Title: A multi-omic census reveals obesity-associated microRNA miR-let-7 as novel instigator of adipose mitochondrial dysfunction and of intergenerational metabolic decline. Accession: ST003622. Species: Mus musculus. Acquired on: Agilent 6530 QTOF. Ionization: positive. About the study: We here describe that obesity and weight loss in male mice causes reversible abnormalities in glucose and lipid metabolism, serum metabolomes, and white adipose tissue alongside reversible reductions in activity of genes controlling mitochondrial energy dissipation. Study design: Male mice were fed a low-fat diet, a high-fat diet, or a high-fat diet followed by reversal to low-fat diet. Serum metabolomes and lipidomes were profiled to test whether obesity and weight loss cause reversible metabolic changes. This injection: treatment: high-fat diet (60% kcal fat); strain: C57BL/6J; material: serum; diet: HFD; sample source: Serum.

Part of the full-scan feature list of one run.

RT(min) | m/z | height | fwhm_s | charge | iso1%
6.68 | 353.339 | 7.2e2 | 15 | - | -
6.69 | 468.421 | 1.7e3 | 3 | - | -
6.69 | 122.090 | 1.1e3 | 2 | - | -
6.69 | 118.084 | 9.1e2 | 2 | - | -
6.69 | 542.324 | 2.6e3 | 2 | - | -
6.69 | 395.259 | 9.3e2 | 10 | - | -
6.69 | 351.214 | 8.0e2 | 2 | - | -
6.69 | 100.182 | 7.2e2 | 4 | - | -
6.70 | 421.321 | 3.1e3 | 11 | - | -
6.70 | 503.290 | 7.3e2 | 3 | - | -
6.71 | 191.180 | 3.8e3 | 2 | 1 | 20
6.71 | 353.212 | 3.7e3 | 4 | - | -
6.71 | 590.322 | 1.7e3 | 3 | - | -
6.71 | 502.293 | 1.6e3 | 2 | - | -
6.71 | 135.116 | 1.1e3 | 4 | - | -
6.71 | 333.278 | 1.1e3 | 2 | - | -
6.71 | 569.338 | 1.4e3 | 4 | - | -
6.71 | 90.507 | 8.2e2 | 9 | - | -
6.72 | 478.293 | 2.5e3 | 2 | - | -
6.72 | 500.274 | 7.6e2 | 3 | - | -
6.72 | 393.248 | 1.0e3 | 4 | - | -
6.73 | 229.270 | 6.9e2 | 2 | - | -
6.73 | 170.097 | 2.7e3 | 2 | - | -
6.73 | 226.950 | 8.6e2 | 4 | - | -
6.73 | 455.303 | 6.9e2 | 3 | - | -
6.74 | 381.261 | 2.3e3 | 4 | 1 | 29
6.74 | 376.303 | 1.8e3 | 4 | - | -
6.74 | 395.249 | 1.5e3 | 2 | - | -
6.74 | 342.372 | 7.9e2 | 12 | - | -
6.74 | 122.054 | 3.1e3 | 118 | - | -
6.74 | 1034.748 | 1.4e3 | 4 | 1 | 60
6.75 | 60.045 | 2.7e3 | 53 | - | -
6.75 | 323.161 | 1.9e3 | 4 | - | -
6.75 | 184.986 | 1.0e3 | 11 | - | -
6.75 | 397.242 | 9.4e2 | 5 | - | -
6.75 | 331.197 | 7.4e2 | 4 | - | -
6.75 | 443.305 | 7.2e2 | 2 | - | -
6.75 | 487.179 | 7.1e2 | 9 | - | -
6.75 | 285.205 | 1.5e3 | 4 | 1 | 24
6.75 | 634.310 | 7.6e2 | 2 | - | -
6.75 | 582.300 | 7.5e2 | 2 | - | -
6.75 | 321.238 | 7.2e2 | 6 | - | -
6.75 | 1035.742 | 7.1e2 | 4 | 1 | 52
6.76 | 285.209 | 1.6e3 | 6 | - | -
6.76 | 399.356 | 1.3e3 | 3 | - | -
6.76 | 340.359 | 1.0e3 | 3 | - | -
6.76 | 422.327 | 1.0e3 | 4 | - | -
6.76 | 864.504 | 9.4e2 | 3 | - | -
6.76 | 118.087 | 9.0e2 | 27 | - | -
6.76 | 327.214 | 7.5e2 | 2 | - | -
6.77 | 323.165 | 2.0e3 | 5 | - | -
6.77 | 746.441 | 8.6e2 | 5 | 1 | 51
6.77 | 406.204 | 1.3e3 | 10 | - | -
6.77 | 281.245 | 7.9e2 | 4 | - | -
6.78 | 486.193 | 1.1e3 | 8 | - | -
6.78 | 140.068 | 1.0e3 | 5 | - | -
6.78 | 351.213 | 8.4e2 | 6 | - | -
6.78 | 600.280 | 7.9e2 | 3 | - | -
6.79 | 558.297 | 3.2e3 | 2 | 1 | 34
6.79 | 610.311 | 2.1e3 | 3 | - | -
6.79 | 678.294 | 9.7e2 | 3 | - | -
6.79 | 1039.664 | 7.9e2 | 2 | - | -
6.79 | 382.442 | 1.9e3 | 3 | - | -
6.79 | 358.260 | 7.9e2 | 3 | - | -
6.80 | 363.215 | 2.2e3 | 4 | 1 | 25
6.80 | 293.178 | 1.4e3 | 6 | - | -
6.80 | 263.080 | 7.1e2 | 2 | - | -
6.80 | 340.388 | 2.4e3 | 2 | - | -
6.81 | 386.396 | 1.0e3 | 2 | - | -
6.81 | 395.255 | 1.0e3 | 7 | - | -
6.82 | 352.338 | 1.7e3 | 30 | - | -
6.83 | 209.155 | 1.6e3 | 3 | - | -
6.83 | 443.306 | 9.8e2 | 4 | - | -
6.83 | 178.123 | 7.5e2 | 19 | - | -
6.83 | 328.212 | 9.1e2 | 3 | - | -
6.84 | 342.369 | 9.8e2 | 3 | - | -
6.84 | 341.274 | 7.6e2 | 2 | - | -
6.84 | 274.179 | 7.5e2 | 2 | - | -
6.85 | 158.965 | 7.8e2 | 3 | - | -
6.85 | 293.172 | 1.5e3 | 2 | - | -
6.85 | 447.341 | 7.9e2 | 6 | - | -
6.85 | 103.129 | 7.4e2 | 4 | - | -
6.86 | 443.300 | 1.2e3 | 2 | - | -
6.86 | 319.224 | 1.2e3 | 14 | - | -
6.86 | 184.987 | 8.4e2 | 3 | - | -
6.86 | 100.156 | 1.4e3 | 12 | - | -
6.86 | 997.692 | 8.3e2 | 14 | - | -
6.87 | 458.279 | 1.1e3 | 13 | - | -
6.88 | 406.207 | 1.0e3 | 4 | - | -
6.88 | 158.962 | 1.0e3 | 2 | - | -
6.89 | 217.106 | 1.3e3 | 13 | - | -
6.89 | 804.477 | 9.8e2 | 4 | - | -
6.89 | 90.936 | 7.3e2 | 2 | - | -
6.90 | 923.013 | 1.8e3 | 39 | 1 | 21
6.90 | 287.158 | 1.6e3 | 2 | - | -
6.90 | 145.077 | 1.6e3 | 11 | - | -
6.90 | 922.546 | 9.0e2 | 3 | - | -
6.90 | 354.285 | 2.0e3 | 2 | - | -
6.90 | 293.170 | 1.8e3 | 2 | - | -
6.90 | 195.124 | 6.8e2 | 8 | - | -
